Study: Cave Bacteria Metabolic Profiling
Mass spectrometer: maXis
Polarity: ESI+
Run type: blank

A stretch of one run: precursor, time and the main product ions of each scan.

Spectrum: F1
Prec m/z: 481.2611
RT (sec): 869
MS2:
153.0984,113
172.0957,250
179.1659,90
183.0931,85
186.1126,184
199.0932,90
202.8949,97
203.0988,127
233.0825,85
234.0790,93
249.1054,110
254.0993,203
263.1988,92
277.1845,95
278.1418,92
281.1301,92
292.0800,98
322.2086,105
329.0850,90
371.1325,92
386.9993,89
481.2642,999

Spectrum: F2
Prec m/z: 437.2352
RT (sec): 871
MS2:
151.0198,76
155.0476,76
164.9251,105
187.0548,87
197.0231,79
197.1291,79
209.0023,71
210.0324,90
213.1145,88
219.9649,76
249.0520,71
261.0897,76
261.9287,72
301.2072,79
315.1874,103
345.2091,78
345.2461,105
355.8340,82
419.3883,74
434.2736,72
435.1564,90
437.2338,999

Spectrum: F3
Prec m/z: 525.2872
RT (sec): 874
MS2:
122.0631,50
146.9124,51
148.0373,71
170.9579,53
172.0956,69
246.8984,55
249.1049,91
249.1786,84
294.2310,55
297.2357,61
301.1415,131
301.1865,53
305.2605,64
321.2067,57
333.1690,63
362.7592,54
382.3403,52
433.2137,60
458.5339,52
470.2193,50
493.4922,50
525.2890,999

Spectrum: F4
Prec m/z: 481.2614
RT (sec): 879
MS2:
100.0724,64
133.0823,61
158.0846,68
162.9172,64
172.1322,62
191.9062,66
221.1547,60
229.1089,61
236.1028,66
240.0902,61
273.1651,65
336.0633,61
343.2235,125
344.2276,74
345.2254,117
358.2342,60
369.8968,69
377.2040,60
389.2630,62
466.0817,70
479.2715,73
481.2617,999

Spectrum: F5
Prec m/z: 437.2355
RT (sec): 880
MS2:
104.0788,59
153.0837,66
171.1036,66
178.8973,60
184.8847,69
189.1623,66
195.9893,53
210.0209,71
211.0390,59
214.2520,56
234.1155,56
267.1179,54
267.1729,61
289.1016,60
295.1951,55
299.1237,58
322.2460,61
374.1874,65
392.2797,62
435.2228,74
435.2580,61
437.2354,999

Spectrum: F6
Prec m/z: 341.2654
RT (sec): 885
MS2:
70.9082,86
118.0642,74
121.0987,70
145.0942,72
149.1301,79
153.1230,76
163.1466,72
165.1294,89
168.0929,93
171.1114,86
188.1112,82
221.0897,64
222.1283,76
250.2614,87
258.1304,71
259.2334,78
278.1054,83
281.2202,90
294.0231,78
298.3075,86
320.8934,68
341.2643,999

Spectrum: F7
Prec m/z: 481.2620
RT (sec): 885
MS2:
74.0524,56
109.0983,54
144.0640,54
158.0771,50
163.1430,52
172.0930,74
185.0403,51
214.1228,58
219.1109,55
242.8548,100
246.9454,49
301.1487,51
321.2389,51
339.1605,59
343.2222,74
344.2238,60
401.3444,66
407.8216,53
435.2975,51
461.4246,50
479.3426,62
481.2622,999

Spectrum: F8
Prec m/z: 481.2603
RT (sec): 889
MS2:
143.8898,78
162.0656,80
162.9931,97
172.0949,202
188.1765,84
189.1665,93
198.9949,74
223.0119,91
225.1034,80
242.8467,78
256.2970,77
282.1273,76
284.8105,107
374.7637,87
386.1548,110
389.2900,72
421.3494,78
433.2984,81
441.2771,73
478.3619,74
479.2769,77
481.2629,999

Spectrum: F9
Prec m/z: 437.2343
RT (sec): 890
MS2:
123.1128,75
125.0525,80
151.1452,74
158.9604,64
163.1479,56
167.1046,57
168.9908,57
173.0965,59
176.1322,80
184.2137,59
193.8910,55
242.2849,56
242.8979,58
256.0711,55
268.1124,57
275.1296,82
323.1689,58
371.2088,66
389.2888,85
393.2258,56
435.2651,84
437.2350,999

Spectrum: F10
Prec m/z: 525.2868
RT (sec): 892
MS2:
96.0840,55
147.0592,57
158.0839,55
172.0965,107
184.8875,95
187.9665,52
190.0078,59
202.8975,59
227.0163,54
230.0061,56
251.1896,55
253.0960,52
255.0954,55
259.2522,56
262.9492,55
301.1364,55
303.2389,53
327.3129,54
383.1567,54
523.4621,58
523.6134,53
525.2873,999

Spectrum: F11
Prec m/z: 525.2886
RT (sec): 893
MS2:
148.0856,57
152.0621,59
165.0501,63
172.1033,63
184.8875,101
191.1494,56
203.1440,64
205.1150,57
221.1604,59
235.0866,67
255.1273,63
266.1339,67
301.1760,94
303.1317,68
313.9765,58
360.9969,68
461.3687,67
496.8448,64
506.2065,61
523.2713,58
523.3245,67
525.2888,999

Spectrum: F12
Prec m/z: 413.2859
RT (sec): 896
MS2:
134.0724,117
139.9895,108
149.0961,114
164.9200,124
167.1767,110
182.8915,112
184.0600,106
188.0921,96
203.1696,101
216.2513,114
242.1490,115
249.1839,151
257.0169,110
262.2570,115
308.9321,114
343.2258,110
346.1627,119
366.1862,119
410.4683,146
411.2771,101
411.4737,280
413.2853,999

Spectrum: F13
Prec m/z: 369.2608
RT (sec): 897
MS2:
99.0429,76
100.0385,66
113.0575,79
121.9160,68
127.1172,68
149.1325,76
151.0930,84
158.9931,70
171.1191,84
184.8906,105
187.0303,72
193.0837,74
194.1486,66
201.0839,83
205.0325,74
227.0614,68
265.1426,67
309.1455,67
326.3361,71
335.1200,78
366.0833,71
369.2591,999

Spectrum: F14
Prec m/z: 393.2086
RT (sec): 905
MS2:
64.9958,83
149.0207,262
150.0248,91
158.0803,85
159.0759,93
172.1007,102
177.0543,79
185.8877,91
214.0700,114
214.8215,90
242.2728,78
249.2185,102
254.0999,91
259.1247,116
273.1651,88
275.2092,93
288.1456,78
293.1581,85
307.1948,81
333.2271,83
345.1872,97
393.2095,999

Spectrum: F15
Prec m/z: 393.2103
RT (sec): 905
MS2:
120.9851,183
121.0988,87
130.9947,84
148.9604,77
149.0212,146
151.0370,77
158.0790,77
172.0942,77
173.1013,77
177.1258,134
184.8899,170
186.1183,82
207.0329,76
223.8918,79
234.1219,86
259.1984,86
284.8220,87
293.2400,98
339.0949,83
347.1621,107
391.2769,94
393.2087,999

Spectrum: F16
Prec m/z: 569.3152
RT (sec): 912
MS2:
90.9747,95
148.1026,88
181.1001,111
186.1072,88
190.0518,74
207.1013,79
224.0224,87
226.9463,75
229.0186,88
328.0401,78
328.2382,84
337.0952,81
337.8511,75
345.1242,79
346.7866,128
349.1760,97
365.0117,85
385.9676,77
402.1491,118
496.1941,85
521.2638,77
569.3121,999

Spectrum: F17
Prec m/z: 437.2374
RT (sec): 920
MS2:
130.0860,104
156.1610,111
156.9444,84
159.0332,84
165.0860,84
172.0956,108
172.9677,99
184.8900,144
185.8884,161
229.9039,107
232.2881,78
242.8485,78
243.8998,96
252.8852,101
254.1061,84
283.0899,98
344.7919,86
349.9156,90
351.1772,114
383.8071,84
435.2891,83
437.2365,999

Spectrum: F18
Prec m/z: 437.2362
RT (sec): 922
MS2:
85.9367,110
118.0620,117
123.1173,136
126.9761,103
149.0184,117
158.0770,120
158.0945,108
174.9892,106
179.1472,110
184.8868,186
193.1472,140
233.0764,97
240.0100,97
242.8608,122
252.8715,99
328.8289,110
331.1761,125
347.1137,124
356.7719,118
366.7987,110
374.9640,143
437.2331,999

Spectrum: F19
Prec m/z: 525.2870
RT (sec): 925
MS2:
90.9728,50
105.1238,48
144.8811,50
172.1008,77
217.0618,62
219.9531,50
240.9657,50
242.8950,52
246.9234,56
252.8762,57
294.9645,57
300.9761,50
315.0378,66
320.0606,70
320.8684,55
323.6553,58
346.7782,60
445.7986,57
475.8006,52
499.6760,54
522.5989,84
525.2890,999

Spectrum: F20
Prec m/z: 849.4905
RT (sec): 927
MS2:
95.0852,104
141.0688,54
149.1375,58
162.9045,53
211.0333,64
229.0518,87
234.9756,54
290.0657,67
299.2577,999
300.2603,210
300.3090,65
331.9039,51
363.9341,56
380.9388,62
404.7326,53
411.8136,51
435.2487,139
453.2629,103
515.0425,54
566.0077,53
573.1569,56
601.7052,55

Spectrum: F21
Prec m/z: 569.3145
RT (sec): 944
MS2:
150.0832,88
167.0096,112
169.9510,102
174.0386,94
195.0776,89
202.1254,110
203.9865,88
211.0245,94
220.9064,92
221.9802,92
282.9728,91
288.9156,86
337.1828,89
338.1058,97
353.2626,94
415.0913,97
462.7405,88
467.1295,97
500.1960,89
508.1452,94
545.8779,88
569.3120,999

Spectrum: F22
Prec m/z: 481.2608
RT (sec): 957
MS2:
172.0960,133
202.8748,137
206.8809,83
208.9963,86
215.8829,83
218.8694,80
246.8607,110
252.9023,97
253.0897,87
282.8867,92
315.0678,83
318.8346,80
328.9260,81
370.4278,109
374.3327,81
377.8020,82
381.7960,109
391.7607,91
414.9790,106
433.0065,97
442.7857,81
481.2606,999

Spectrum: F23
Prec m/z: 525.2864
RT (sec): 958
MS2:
49.0051,119
79.0396,88
105.0258,92
133.9756,91
201.9698,87
208.8883,118
282.1673,95
329.1820,142
340.8461,97
363.3571,87
370.3283,106
376.8097,86
379.7247,95
400.7587,113
403.7807,103
433.3871,86
438.2007,86
441.0139,90
462.2228,86
472.7222,86
486.9034,84
525.2861,999

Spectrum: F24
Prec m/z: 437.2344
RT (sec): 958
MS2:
141.0002,95
164.0023,91
170.9917,97
172.0931,135
226.8518,88
245.0435,87
266.9064,108
268.8096,94
289.8353,97
297.9215,99
298.8142,87
303.0972,95
305.1008,87
309.1522,104
311.8458,91
316.3410,87
320.8078,118
330.8000,95
363.3046,124
382.3559,108
415.7942,108
437.2340,999

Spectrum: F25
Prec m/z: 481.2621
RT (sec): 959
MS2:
74.8964,71
118.0728,79
135.0986,73
172.0948,71
190.8693,87
245.0777,67
253.0593,111
271.0500,76
274.9353,85
297.0490,108
318.7885,71
335.8008,76
348.3666,76
361.2729,73
373.2800,74
376.3009,84
388.7139,69
393.2260,68
395.7686,85
409.8109,73
433.3751,72
481.2608,999

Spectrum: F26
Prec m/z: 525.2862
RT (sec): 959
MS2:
159.1159,110
160.0098,103
172.1021,172
179.1153,106
214.1255,117
246.8578,186
250.9882,170
278.0323,110
284.0204,103
310.1736,115
322.8686,101
345.8853,109
354.8185,104
376.7792,106
401.1810,101
414.7511,103
421.8576,122
437.3734,114
439.3920,115
470.2839,103
476.4034,110
525.2900,999

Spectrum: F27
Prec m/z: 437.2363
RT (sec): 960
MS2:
130.0853,159
149.9883,107
172.0943,110
201.8628,128
210.8341,107
238.8536,112
242.8858,105
254.9149,110
266.8809,104
271.9642,104
283.8698,105
300.2146,126
323.3265,105
327.0473,110
338.9190,115
354.8299,130
356.7759,112
394.2952,112
396.9838,110
427.8480,115
435.2271,125
437.2370,999

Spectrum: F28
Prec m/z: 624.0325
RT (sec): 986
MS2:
351.9617,23
393.9691,34
413.9769,43
415.9724,21
455.9934,36
475.9909,30
477.9881,70
540.0063,166
541.0061,41
558.0165,53
622.0298,999
624.0378,47

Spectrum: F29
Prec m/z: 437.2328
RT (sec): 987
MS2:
97.9913,118
110.9770,128
120.9631,124
132.9675,118
174.9063,115
183.0824,115
187.0249,122
195.9837,115
202.0265,115
245.9124,115
248.1306,124
257.1029,146
312.9701,120
338.8785,120
339.1603,130
344.8288,130
353.8456,137
364.8141,154
375.2836,120
392.2078,175
415.7435,122
437.2337,999

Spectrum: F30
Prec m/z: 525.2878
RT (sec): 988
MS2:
129.1028,112
130.0497,121
134.0655,110
244.1326,119
268.1581,139
278.0356,109
285.1169,125
317.0980,127
323.9700,110
350.1200,125
361.8965,110
383.8733,125
392.1074,147
413.3516,121
427.0422,110
442.7986,110
459.1452,214
493.9295,112
503.2504,112
514.3206,110
519.7988,139
525.2894,999
